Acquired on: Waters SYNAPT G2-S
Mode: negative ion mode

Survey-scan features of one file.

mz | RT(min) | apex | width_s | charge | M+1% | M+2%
153.092 | 2.90 | 8.6e2 | 8 | - | - | -
387.165 | 2.90 | 6.5e2 | 7 | - | - | -
428.137 | 2.90 | 6.3e2 | 6 | - | - | -
127.113 | 2.90 | 5.3e2 | 4 | - | - | -
244.996 | 2.90 | 5.0e2 | 40 | - | - | -
262.112 | 2.90 | 3.5e2 | 6 | - | - | -
547.141 | 2.92 | 4.7e3 | 6 | - | - | -
138.092 | 2.92 | 4.3e3 | 5 | - | - | -
335.169 | 2.92 | 3.6e3 | 5 | - | - | -
309.100 | 2.92 | 3.6e3 | 7 | 1 | 16 | -
417.173 | 2.92 | 2.2e3 | 9 | - | - | -
435.220 | 2.92 | 2.2e3 | 8 | - | - | -
248.005 | 2.92 | 2.1e3 | 8 | - | - | -
229.108 | 2.92 | 2.1e3 | 5 | - | - | -
223.061 | 2.92 | 2.0e3 | 5 | - | - | -
266.066 | 2.92 | 1.6e3 | 7 | - | - | -
304.046 | 2.92 | 1.2e3 | 5 | - | - | -
107.050 | 2.92 | 1.1e3 | 27 | - | - | -
209.082 | 2.92 | 9.0e2 | 4 | - | - | -
318.100 | 2.92 | 8.3e2 | 8 | - | - | -
243.999 | 2.92 | 6.3e2 | 14 | - | - | -
360.143 | 2.92 | 6.1e2 | 6 | - | - | -
214.966 | 2.92 | 5.8e2 | 11 | - | - | -
287.021 | 2.92 | 5.7e2 | 18 | - | - | -
299.108 | 2.92 | 4.7e2 | 15 | - | - | -
459.174 | 2.92 | 3.1e2 | 6 | - | - | -
364.178 | 2.93 | 4.9e3 | 10 | - | - | -
236.095 | 2.93 | 2.6e3 | 5 | - | - | -
463.085 | 2.93 | 2.6e3 | 5 | - | - | -
193.050 | 2.93 | 2.1e3 | 14 | - | - | -
847.257 | 2.93 | 1.8e3 | 4 | 1 | 33 | -
371.133 | 2.93 | 1.0e3 | 5 | - | - | -
270.007 | 2.93 | 7.7e2 | 18 | - | - | -
375.161 | 2.93 | 7.5e2 | 8 | - | - | -
164.072 | 2.93 | 5.8e2 | 10 | - | - | -
265.085 | 2.93 | 4.1e2 | 10 | - | - | -
459.183 | 2.93 | 4.0e2 | 10 | - | - | -
157.014 | 2.93 | 3.3e2 | 7 | - | - | -
565.022 | 2.96 | 2.4e3 | 6 | - | - | -
204.067 | 2.96 | 2.2e3 | 6 | - | - | -
183.102 | 2.96 | 7.6e2 | 9 | - | - | -
145.014 | 2.96 | 7.5e2 | 8 | - | - | -
415.141 | 2.96 | 6.7e2 | 6 | - | - | -
344.116 | 2.96 | 5.2e2 | 12 | - | - | -
363.072 | 2.96 | 4.4e2 | 10 | - | - | -
379.159 | 2.96 | 4.4e2 | 6 | - | - | -
219.123 | 2.98 | 4.8e3 | 5 | - | - | -
299.055 | 2.98 | 4.3e3 | 5 | - | - | -
467.056 | 2.98 | 4.1e3 | 5 | - | - | -
307.138 | 2.98 | 3.9e3 | 5 | - | - | -
119.050 | 2.98 | 2.9e3 | 5 | - | - | -
440.154 | 2.98 | 1.2e3 | 8 | - | - | -
477.098 | 2.98 | 1.1e3 | 5 | - | - | -
221.084 | 2.98 | 1.0e3 | 7 | - | - | -
497.068 | 2.98 | 9.0e2 | 8 | - | - | -
595.124 | 2.98 | 7.2e2 | 7 | - | - | -
313.164 | 2.98 | 7.0e2 | 16 | - | - | -
182.082 | 2.98 | 4.1e2 | 5 | - | - | -
366.178 | 2.98 | 3.8e2 | 10 | - | - | -
416.190 | 3.00 | 4.7e3 | 4 | - | - | -
256.118 | 3.00 | 3.1e3 | 4 | - | - | -
491.151 | 3.00 | 1.7e3 | 6 | - | - | -
375.127 | 3.00 | 1.6e3 | 9 | - | - | -
301.084 | 3.00 | 1.1e3 | 4 | - | - | -
424.158 | 3.00 | 1.0e3 | 5 | - | - | -
329.123 | 3.00 | 7.4e2 | 6 | - | - | -
481.098 | 3.00 | 6.5e2 | 11 | - | - | -
339.106 | 3.00 | 3.3e2 | 5 | - | - | -
340.046 | 3.00 | 3.2e2 | 5 | - | - | -
416.153 | 3.01 | 5.0e3 | 4 | - | - | -
239.089 | 3.01 | 4.3e3 | 4 | - | - | -
155.107 | 3.01 | 3.7e3 | 4 | 1 | 8 | -
318.136 | 3.01 | 2.9e3 | 5 | - | - | -
206.082 | 3.01 | 2.2e3 | 4 | - | - | -
339.013 | 3.01 | 1.6e3 | 3 | - | - | -
196.060 | 3.01 | 1.3e3 | 4 | - | - | -
319.211 | 3.01 | 9.4e2 | 3 | - | - | -
225.113 | 3.01 | 7.9e2 | 10 | - | - | -
268.117 | 3.01 | 6.8e2 | 6 | - | - | -
665.200 | 3.01 | 6.7e2 | 5 | - | - | -
285.038 | 3.01 | 5.3e2 | 8 | - | - | -
238.071 | 3.01 | 3.9e2 | 9 | - | - | -
179.055 | 3.01 | 3.2e2 | 5 | - | - | -
164.035 | 3.03 | 5.4e3 | 4 | - | - | -
245.093 | 3.03 | 4.8e3 | 4 | - | - | -
120.045 | 3.03 | 2.9e3 | 3 | - | - | -
353.031 | 3.03 | 1.7e3 | 20 | - | - | -
203.083 | 3.03 | 1.1e3 | 6 | - | - | -
577.148 | 3.03 | 1.0e3 | 3 | - | - | -
463.121 | 3.03 | 7.3e2 | 4 | - | - | -
401.142 | 3.03 | 4.4e2 | 9 | - | - | -
315.143 | 3.03 | 3.6e2 | 6 | - | - | -
338.107 | 3.03 | 3.3e2 | 4 | - | - | -
397.098 | 3.05 | 3.8e3 | 3 | - | - | -
303.107 | 3.05 | 1.8e3 | 7 | - | - | -
469.095 | 3.05 | 1.2e3 | 4 | - | - | -
187.098 | 3.05 | 8.6e2 | 4 | - | - | -
215.128 | 3.05 | 6.3e2 | 16 | - | - | -
399.094 | 3.05 | 5.1e2 | 7 | - | - | -
418.163 | 3.05 | 3.7e2 | 11 | - | - | -
